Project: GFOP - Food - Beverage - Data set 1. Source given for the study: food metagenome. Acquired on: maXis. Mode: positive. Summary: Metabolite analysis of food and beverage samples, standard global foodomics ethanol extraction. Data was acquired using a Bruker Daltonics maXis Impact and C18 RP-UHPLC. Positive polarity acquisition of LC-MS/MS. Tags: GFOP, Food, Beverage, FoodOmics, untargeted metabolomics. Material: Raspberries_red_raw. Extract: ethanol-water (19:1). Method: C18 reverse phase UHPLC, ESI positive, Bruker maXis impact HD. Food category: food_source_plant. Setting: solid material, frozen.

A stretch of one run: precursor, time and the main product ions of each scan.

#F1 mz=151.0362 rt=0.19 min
- ++++ (> 60 %): 86.994 105.004 128.020
- +++ (25–60 %): 123.015 146.030
- ++ (5–25 %): 68.983 82.016 87.994 88.992 96.989 100.025 106.005 107.002 110.009 118.035 124.015 125.013 129.021 130.018 147.032
- + (≤ 5 %): 66.020 69.985 70.981 83.016 97.990 98.985 101.027 102.023 111.009 112.005 119.037 120.035

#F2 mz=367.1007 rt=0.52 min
- ++++ (> 60 %): 367.101
- +++ (25–60 %): 188.071
- ++ (5–25 %): 144.078 146.061 203.050 205.048 230.083 337.094
- + (≤ 5 %): 130.062 205.096 350.124 365.108

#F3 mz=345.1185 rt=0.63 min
- ++++ (> 60 %): 185.042
- ++ (5–25 %): 121.028 140.006 154.021 165.056 182.035 183.067
- + (≤ 5 %): 105.005 114.009 119.051 123.045 126.007 127.014 128.024 135.044 137.060 139.005 147.045 149.008 149.056 154.003 163.007 168.018 171.030 177.033 184.068 186.047 190.986 201.004 208.997 219.021 237.027

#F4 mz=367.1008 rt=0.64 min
- ++++ (> 60 %): 367.101
- ++ (5–25 %): 207.024
- + (≤ 5 %): 132.987 177.033 178.048 185.042 201.042 203.053 205.031 205.048 206.046

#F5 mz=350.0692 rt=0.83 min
- ++++ (> 60 %): 157.026 203.021
- +++ (25–60 %): 139.005 143.010 144.009 153.013 157.001 166.003 168.000 189.008 233.034 240.039
- ++ (5–25 %): 111.006 120.008 129.018 134.005 148.021 155.008 158.025 158.997 167.029 169.021 173.013 176.017 177.008 180.019 182.017 191.021 196.016 205.008 205.038 215.026 217.037 219.034 251.045 295.033

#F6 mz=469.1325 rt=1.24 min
- ++++ (> 60 %): 469.130
- ++ (5–25 %): 347.093 379.102
- + (≤ 5 %): 451.119

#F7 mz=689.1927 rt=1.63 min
- ++++ (> 60 %): 466.124
- ++ (5–25 %): 105.035 145.049 234.047 243.051 252.056 367.087 376.090 385.094 396.097 405.104 430.109 448.109 457.120 467.087 467.125 485.098
- + (≤ 5 %): 127.040 219.015 231.018 267.091 281.034 323.044 324.076 345.049 347.054 363.061 378.089 383.063 387.089 439.113 449.077 449.117 458.121 468.125 469.133

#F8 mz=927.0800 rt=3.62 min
- ++++ (> 60 %): 303.015
- +++ (25–60 %): 277.035 453.011
- ++ (5–25 %): 127.043 153.018 171.031 278.038 304.016 305.018 321.021 427.029 431.189 454.009 471.022 615.055

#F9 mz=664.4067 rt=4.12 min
- ++++ (> 60 %): 622.029 664.408
- ++ (5–25 %): 502.351 623.036
- + (≤ 5 %): 454.339 503.357 540.016 621.934

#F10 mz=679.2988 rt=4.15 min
- ++++ (> 60 %): 522.222
- +++ (25–60 %): 204.066 523.227
- ++ (5–25 %): 150.091 166.086 205.071 325.116 337.120 355.126 357.147 369.145 373.142 464.222 490.196 491.198 524.230
- + (≤ 5 %): 167.092 182.084 285.125 297.119 299.147 338.102 341.107 356.134 370.154 371.156 374.144 458.169 462.197 492.204 504.220 519.336 611.252 629.256 679.301

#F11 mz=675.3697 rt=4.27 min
- ++++ (> 60 %): 337.119 490.199 522.225
- +++ (25–60 %): 166.087 325.119 464.219 647.276 675.372
- ++ (5–25 %): 138.093 204.067 297.125 299.140 315.133 338.121 341.116 357.145 369.143 446.205 448.186 450.206 458.168 462.208 465.226 476.180 491.202 492.215 523.228 611.249 629.258 648.278
- + (≤ 5 %): 293.128 311.138 355.130 449.196 494.197 508.205

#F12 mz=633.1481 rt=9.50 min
- ++++ (> 60 %): 633.151
- ++ (5–25 %): 223.065 224.064 225.042 225.062 285.010 299.064 301.058 355.072 356.075 357.066 358.068 361.029 373.088

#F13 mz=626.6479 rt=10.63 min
- ++++ (> 60 %): 623.031 624.034
- ++ (5–25 %): 190.904 478.991 541.006 559.016
- + (≤ 5 %): 289.941 291.935 351.958 393.969 414.984 456.994 478.000 479.977 540.002 542.008 622.031 623.958 625.036

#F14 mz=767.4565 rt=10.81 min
- ++++ (> 60 %): 767.458
- +++ (25–60 %): 195.003
- ++ (5–25 %): 323.194 465.228 575.511 597.485 765.466
- + (≤ 5 %): 467.255 573.490 593.455

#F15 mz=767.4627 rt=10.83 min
- ++++ (> 60 %): 767.458
- +++ (25–60 %): 195.005
- ++ (5–25 %): 323.198 325.207 467.257 487.220 489.229 597.487 765.445
- + (≤ 5 %): 170.977

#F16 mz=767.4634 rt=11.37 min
- ++++ (> 60 %): 767.460
- +++ (25–60 %): 195.002
- ++ (5–25 %): 323.195 325.211 465.231 467.241 487.223 489.238
- + (≤ 5 %): 226.950 765.425

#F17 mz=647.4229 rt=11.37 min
- ++++ (> 60 %): 647.421 647.759

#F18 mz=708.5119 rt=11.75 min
- ++++ (> 60 %): 551.331 607.391 663.451
- +++ (25–60 %): 495.267 552.336 608.389 664.457
- ++ (5–25 %): 200.949 439.199 496.270 553.337 609.402 665.464 686.453 706.141 706.520

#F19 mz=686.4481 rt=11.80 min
- ++++ (> 60 %): 686.446
- ++ (5–25 %): 671.117
- + (≤ 5 %): 670.789

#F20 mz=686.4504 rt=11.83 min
- ++++ (> 60 %): 686.449
- ++ (5–25 %): 216.924 226.952 670.786 671.134 683.434

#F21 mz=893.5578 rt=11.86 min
- ++++ (> 60 %): 539.242
- +++ (25–60 %): 540.243 615.258 893.555
- ++ (5–25 %): 541.249 583.224 614.246 616.260
- + (≤ 5 %): 538.236 542.233 584.239 617.264

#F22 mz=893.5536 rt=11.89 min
- ++++ (> 60 %): 539.241
- +++ (25–60 %): 540.245 615.257 893.553
- ++ (5–25 %): 541.247 616.261
- + (≤ 5 %): 538.225 542.230 555.247 570.253 571.265 583.234 584.241 614.251 615.163 617.260

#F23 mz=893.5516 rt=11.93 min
- ++++ (> 60 %): 539.242
- +++ (25–60 %): 540.244 615.258 893.555
- ++ (5–25 %): 541.248 616.261
- + (≤ 5 %): 538.232 542.237 570.264 583.234 584.233 614.250 617.264

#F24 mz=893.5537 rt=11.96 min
- ++++ (> 60 %): 539.241
- +++ (25–60 %): 540.245 615.256 893.553
- ++ (5–25 %): 541.247 616.259
- + (≤ 5 %): 538.233 583.231 584.236 614.249 617.258

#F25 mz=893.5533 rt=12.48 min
- ++++ (> 60 %): 539.241
- +++ (25–60 %): 540.246 615.255 893.554
- ++ (5–25 %): 616.259
- + (≤ 5 %): 226.954 538.239 541.244 583.237 584.235 614.250 617.261

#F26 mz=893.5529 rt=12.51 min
- ++++ (> 60 %): 539.241
- +++ (25–60 %): 540.246 615.256 893.553
- ++ (5–25 %): 226.952 541.255 583.230 614.240 616.260 617.265
- + (≤ 5 %): 158.964 615.172 890.637
